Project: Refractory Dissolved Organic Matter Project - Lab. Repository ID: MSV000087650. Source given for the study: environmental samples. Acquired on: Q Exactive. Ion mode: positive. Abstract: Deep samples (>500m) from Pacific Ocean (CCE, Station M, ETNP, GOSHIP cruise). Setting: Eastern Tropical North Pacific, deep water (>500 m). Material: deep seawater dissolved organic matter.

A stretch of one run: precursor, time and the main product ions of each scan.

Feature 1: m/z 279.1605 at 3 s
Mass: 279.160, 247.095, 243.101, 219.101, 219.064, 177.091, 167.034, 163.076, 149.023, 148.896
INTENSITY: 40, 32, 33, 38, 51, 30, 48, 45, 100, 27

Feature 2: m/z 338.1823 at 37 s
Mass: 338.233, 338.197, 338.163, 337.219, 337.182, 337.142
INTENSITY: 14, 100, 38, 1, 3, 1

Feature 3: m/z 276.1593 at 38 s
Mass: 276.217, 276.194, 276.159, 276.122, 276.095, 276.002, 275.176, 275.140
INTENSITY: 1, 25, 100, 28, 3, 1, 1, 1

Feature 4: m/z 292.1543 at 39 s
Mass: 292.224, 292.187, 292.154, 292.118, 292.092, 292.058, 292.030, 291.173, 291.137
INTENSITY: 5, 75, 100, 14, 2, 1, 3, 1, 1

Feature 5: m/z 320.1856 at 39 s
Mass: 320.222, 320.185, 320.150, 320.113, 320.065, 319.206, 319.168, 319.133
INTENSITY: 29, 100, 36, 3, 1, 3, 4, 1

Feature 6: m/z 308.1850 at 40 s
Mass: 308.186, 290.137, 290.100, 276.143, 262.105
INTENSITY: 100, 1, 1, 1, 1

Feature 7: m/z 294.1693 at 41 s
Mass: 294.172, 276.163, 276.121, 276.083, 262.129, 262.108, 248.090, 234.113, 234.077, 220.097
INTENSITY: 100, 1, 3, 1, 1, 2, 1, 1, 1, 1

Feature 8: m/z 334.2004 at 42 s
Mass: 334.202, 316.156, 316.121, 316.084, 306.100, 288.126, 288.091, 274.107
INTENSITY: 100, 2, 2, 1, 1, 1, 1, 1

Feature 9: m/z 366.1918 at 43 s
Mass: 366.191, 349.100, 348.148, 348.109, 348.069, 334.132, 330.097, 320.106, 306.100, 304.117
INTENSITY: 100, 2, 4, 8, 2, 2, 2, 5, 2, 2

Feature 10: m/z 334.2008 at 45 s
Mass: 334.203, 316.155, 316.124, 316.084, 306.138, 288.127, 274.111, 126.150, 119.879, 75.882
INTENSITY: 100, 2, 2, 1, 1, 1, 2, 1, 1, 1

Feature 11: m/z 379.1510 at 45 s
Mass: 363.117, 362.165, 362.127, 362.090, 348.113, 335.123, 334.137, 334.090, 318.102, 138.055
INTENSITY: 50, 36, 82, 57, 47, 43, 42, 100, 43, 40

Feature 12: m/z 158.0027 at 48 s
Mass: 158.002, 148.018, 130.008, 125.002, 106.992, 97.007
INTENSITY: 9, 7, 4, 100, 22, 17

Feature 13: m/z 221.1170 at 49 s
Mass: 221.114, 203.140, 203.106, 203.069, 193.122, 189.091, 179.106, 175.111, 165.054, 161.095
INTENSITY: 100, 4, 15, 4, 8, 4, 27, 8, 38, 7

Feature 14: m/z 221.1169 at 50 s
Mass: 221.114, 203.106, 203.070, 193.121, 179.106, 175.111, 175.075, 165.090, 165.054, 161.096
INTENSITY: 100, 14, 9, 5, 33, 8, 6, 5, 43, 11

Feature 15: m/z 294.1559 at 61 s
Mass: 278.100, 277.153, 277.118, 277.084, 263.133, 263.102, 251.138, 251.102, 250.106, 249.123
INTENSITY: 29, 25, 100, 42, 20, 19, 21, 24, 17, 30

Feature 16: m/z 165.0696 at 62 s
Mass: 165.070, 147.080, 147.044, 141.065, 137.095, 137.059, 123.080, 123.044, 119.086, 109.065
INTENSITY: 100, 2, 1, 1, 2, 2, 1, 1, 1, 1

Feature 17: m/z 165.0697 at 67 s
Mass: 165.069, 147.080, 141.065, 137.095, 137.070, 137.059, 123.079, 109.065, 105.070
INTENSITY: 100, 1, 1, 1, 1, 2, 2, 1, 1

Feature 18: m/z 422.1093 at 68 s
Mass: 405.130, 405.089, 387.118, 377.133, 377.095, 363.118, 359.123, 359.085, 349.100, 333.144
INTENSITY: 100, 33, 39, 52, 34, 21, 51, 17, 24, 22

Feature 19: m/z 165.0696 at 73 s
Mass: 165.069, 147.080, 141.065, 137.096, 137.060, 123.080, 123.044, 119.085, 109.064
INTENSITY: 100, 2, 1, 1, 2, 1, 1, 1, 1

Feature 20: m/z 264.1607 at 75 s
Mass: 264.159, 247.105, 246.148, 246.111, 246.075, 236.090, 232.116, 232.096, 218.117, 218.080
INTENSITY: 100, 1, 1, 3, 1, 1, 1, 1, 1, 1

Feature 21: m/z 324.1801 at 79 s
Mass: 308.116, 307.130, 307.093, 289.118, 280.116, 279.132, 279.100, 265.119, 261.124, 237.110
INTENSITY: 23, 100, 50, 17, 20, 34, 49, 18, 15, 25

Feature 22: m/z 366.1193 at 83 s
Mass: 349.139, 349.101, 339.119, 331.091, 321.144, 321.107, 307.129, 307.092, 303.096, 293.110
INTENSITY: 74, 100, 16, 20, 28, 65, 18, 21, 22, 16

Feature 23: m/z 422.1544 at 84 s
Mass: 405.129, 405.082, 391.113, 387.118, 377.133, 377.094, 363.118, 361.138, 359.122, 135.042
INTENSITY: 100, 36, 18, 39, 54, 25, 21, 18, 38, 17

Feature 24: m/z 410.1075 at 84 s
Mass: 393.166, 393.129, 393.088, 375.118, 365.135, 365.094, 351.119, 348.111, 347.122, 333.107
INTENSITY: 26, 100, 26, 33, 97, 25, 34, 24, 51, 22

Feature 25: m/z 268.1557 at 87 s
Mass: 268.153, 250.144, 250.104, 250.073, 194.118
INTENSITY: 100, 1, 2, 1, 1

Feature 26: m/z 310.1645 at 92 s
Mass: 294.095, 293.152, 293.114, 279.098, 275.104, 266.102, 265.119, 251.105, 249.124, 247.109
INTENSITY: 25, 26, 100, 18, 13, 19, 48, 24, 14, 16

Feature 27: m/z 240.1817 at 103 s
Mass: 222.149, 222.113, 222.073, 218.968, 212.107, 194.118, 194.081, 184.076, 180.066, 142.012
INTENSITY: 55, 59, 100, 26, 48, 39, 48, 28, 29, 27

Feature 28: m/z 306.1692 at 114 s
Mass: 306.171, 289.118, 288.126, 288.089, 278.104, 261.124, 260.090, 246.115, 232.098, 130.086
INTENSITY: 100, 2, 2, 2, 1, 1, 2, 1, 1, 3

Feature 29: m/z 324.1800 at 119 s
Mass: 324.181, 308.111, 307.130, 307.094, 293.114, 280.116, 279.133, 279.104, 265.118, 262.106
INTENSITY: 39, 25, 100, 28, 21, 23, 38, 23, 24, 17

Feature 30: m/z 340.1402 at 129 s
Mass: 324.108, 323.164, 323.126, 309.109, 305.112, 296.114, 295.130, 295.098, 281.113, 277.119
INTENSITY: 37, 33, 100, 19, 26, 26, 55, 17, 31, 26

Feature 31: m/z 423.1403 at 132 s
Mass: 405.176, 405.130, 391.155, 391.109, 387.115, 377.136, 363.118, 361.135, 359.125, 345.105
INTENSITY: 36, 100, 20, 20, 27, 59, 29, 18, 34, 17

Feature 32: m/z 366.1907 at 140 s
Mass: 366.190, 350.124, 349.139, 349.101, 335.123, 331.127, 321.139, 321.106, 307.128, 303.130
INTENSITY: 100, 17, 92, 50, 29, 24, 28, 31, 21, 15

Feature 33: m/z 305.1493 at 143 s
Mass: 305.154, 289.117, 288.164, 288.120, 288.084, 278.100, 274.105, 260.148, 260.089, 232.095
INTENSITY: 59, 30, 21, 54, 39, 24, 25, 100, 39, 22

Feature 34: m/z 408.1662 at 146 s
Mass: 391.152, 391.107, 377.137, 373.140, 363.155, 363.115, 359.125, 349.141, 303.156, 261.144
INTENSITY: 100, 47, 44, 26, 33, 39, 22, 29, 32, 36

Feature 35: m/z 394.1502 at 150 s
Mass: 377.173, 377.136, 363.117, 359.123, 349.140, 345.108, 335.124, 331.127, 321.106, 317.113
INTENSITY: 31, 100, 39, 31, 44, 14, 31, 30, 14, 20

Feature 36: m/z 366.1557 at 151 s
Mass: 366.158, 350.122, 349.139, 349.102, 335.123, 331.128, 321.144, 321.106, 307.128, 303.131
INTENSITY: 31, 18, 100, 36, 34, 23, 24, 27, 21, 16

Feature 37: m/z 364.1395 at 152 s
Mass: 364.142, 347.161, 347.124, 333.146, 333.109, 329.112, 319.129, 305.113, 303.133, 301.116
INTENSITY: 47, 44, 100, 23, 34, 16, 52, 30, 15, 19

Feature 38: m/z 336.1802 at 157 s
Mass: 336.181, 320.110, 319.165, 319.129, 319.092, 305.113, 301.116, 292.118, 291.133, 277.118
INTENSITY: 61, 20, 21, 100, 23, 42, 14, 18, 35, 29

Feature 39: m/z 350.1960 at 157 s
Mass: 350.196, 334.129, 333.144, 333.107, 319.129, 319.093, 305.149, 305.112, 291.130, 291.103
INTENSITY: 100, 9, 57, 29, 21, 10, 13, 19, 10, 10

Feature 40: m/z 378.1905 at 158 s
Mass: 378.193, 362.120, 361.179, 361.141, 361.103, 347.126, 333.146, 319.130, 315.130, 305.114
INTENSITY: 100, 4, 8, 28, 8, 11, 10, 8, 5, 5

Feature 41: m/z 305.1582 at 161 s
Mass: 288.087, 287.139, 287.101, 287.064, 277.119, 273.124, 273.089, 261.124, 259.104, 245.091
INTENSITY: 29, 100, 91, 28, 60, 59, 37, 39, 50, 34

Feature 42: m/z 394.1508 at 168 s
Mass: 377.172, 377.134, 363.119, 359.160, 359.119, 349.139, 345.108, 335.123, 331.127, 317.111
INTENSITY: 43, 100, 45, 18, 19, 41, 16, 31, 25, 20

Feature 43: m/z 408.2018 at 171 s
Mass: 408.202, 391.152, 391.107, 377.136, 373.138, 363.154, 363.120, 359.125, 349.140, 331.129
INTENSITY: 100, 65, 20, 36, 20, 21, 18, 23, 30, 21

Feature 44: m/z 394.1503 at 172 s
Mass: 377.172, 377.133, 363.155, 363.117, 359.122, 349.138, 345.107, 335.122, 331.125, 317.110
INTENSITY: 40, 100, 23, 56, 22, 44, 19, 41, 25, 21

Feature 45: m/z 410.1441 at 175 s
Mass: 393.172, 393.123, 379.153, 379.111, 365.134, 361.141, 351.155, 351.122, 347.122, 333.108
INTENSITY: 93, 100, 54, 71, 61, 35, 34, 45, 40, 39

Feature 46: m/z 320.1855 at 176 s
Mass: 320.185, 303.133, 302.176, 302.140, 302.104, 292.117, 275.138, 274.105, 260.090, 246.109
INTENSITY: 100, 1, 1, 3, 3, 2, 1, 2, 1, 1

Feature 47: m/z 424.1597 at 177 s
Mass: 407.192, 407.147, 393.129, 389.136, 379.151, 375.121, 365.137, 361.141, 351.122, 347.122
INTENSITY: 41, 100, 73, 39, 38, 52, 35, 31, 25, 47

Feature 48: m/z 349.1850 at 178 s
Mass: 349.181, 331.128, 289.118
INTENSITY: 100, 1, 1

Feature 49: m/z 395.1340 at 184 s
Mass: 395.140, 377.171, 377.133, 363.156, 363.119, 349.140, 345.109, 335.124, 321.109, 317.111
INTENSITY: 100, 25, 36, 12, 23, 19, 10, 18, 8, 9

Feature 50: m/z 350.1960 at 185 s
Mass: 350.196, 334.128, 333.143, 333.107, 319.128, 306.133, 305.144, 305.112, 291.132, 277.119
INTENSITY: 100, 8, 30, 12, 20, 6, 9, 9, 9, 7

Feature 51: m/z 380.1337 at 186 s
Mass: 363.197, 363.157, 363.119, 362.197, 362.161, 362.127, 349.142, 349.104, 335.163, 321.110
INTENSITY: 25, 100, 47, 28, 34, 29, 73, 29, 26, 27

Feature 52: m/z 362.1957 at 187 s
Mass: 362.197, 345.144, 345.106, 331.129, 331.092, 318.135, 317.148, 317.112, 303.133, 303.095
INTENSITY: 100, 22, 8, 14, 5, 4, 8, 6, 9, 5

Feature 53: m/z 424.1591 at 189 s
Mass: 424.158, 407.184, 407.142, 393.129, 389.133, 379.152, 375.118, 365.136, 361.141, 347.126
INTENSITY: 30, 35, 100, 64, 30, 49, 34, 49, 35, 43

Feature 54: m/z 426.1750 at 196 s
Mass: 408.202, 408.167, 408.130, 394.152, 394.107, 380.135, 376.098, 366.113, 362.119, 348.108
INTENSITY: 54, 100, 91, 56, 86, 95, 54, 72, 62, 78

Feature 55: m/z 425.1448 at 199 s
Mass: 425.143, 407.187, 407.141, 393.167, 393.125, 392.139, 379.151, 365.137, 351.156, 347.122
INTENSITY: 100, 23, 21, 11, 15, 12, 15, 15, 12, 10

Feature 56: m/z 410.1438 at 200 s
Mass: 393.170, 393.125, 379.152, 379.111, 375.157, 365.138, 361.139, 351.156, 351.123, 333.112
INTENSITY: 100, 77, 80, 61, 41, 49, 46, 50, 44, 39

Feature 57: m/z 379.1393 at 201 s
Mass: 361.179, 361.141, 360.183, 360.146, 347.163, 347.125, 346.133, 333.147, 319.127, 305.114
INTENSITY: 81, 100, 43, 34, 44, 64, 22, 34, 52, 23

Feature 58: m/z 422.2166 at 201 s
Mass: 422.221, 404.218, 404.170, 404.126, 390.164, 390.124, 376.136, 363.158, 362.122, 344.118
INTENSITY: 100, 4, 7, 5, 4, 3, 4, 3, 4, 3

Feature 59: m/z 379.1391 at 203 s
Mass: 361.177, 361.138, 360.145, 347.162, 347.123, 333.143, 319.129, 318.135, 305.148, 305.110
INTENSITY: 78, 100, 32, 59, 63, 51, 43, 29, 28, 29

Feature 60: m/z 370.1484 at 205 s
Mass: 370.152, 352.176, 352.139, 352.102, 338.119, 334.128, 324.144, 320.110, 310.129, 292.118
INTENSITY: 100, 35, 76, 28, 47, 29, 39, 30, 28, 32
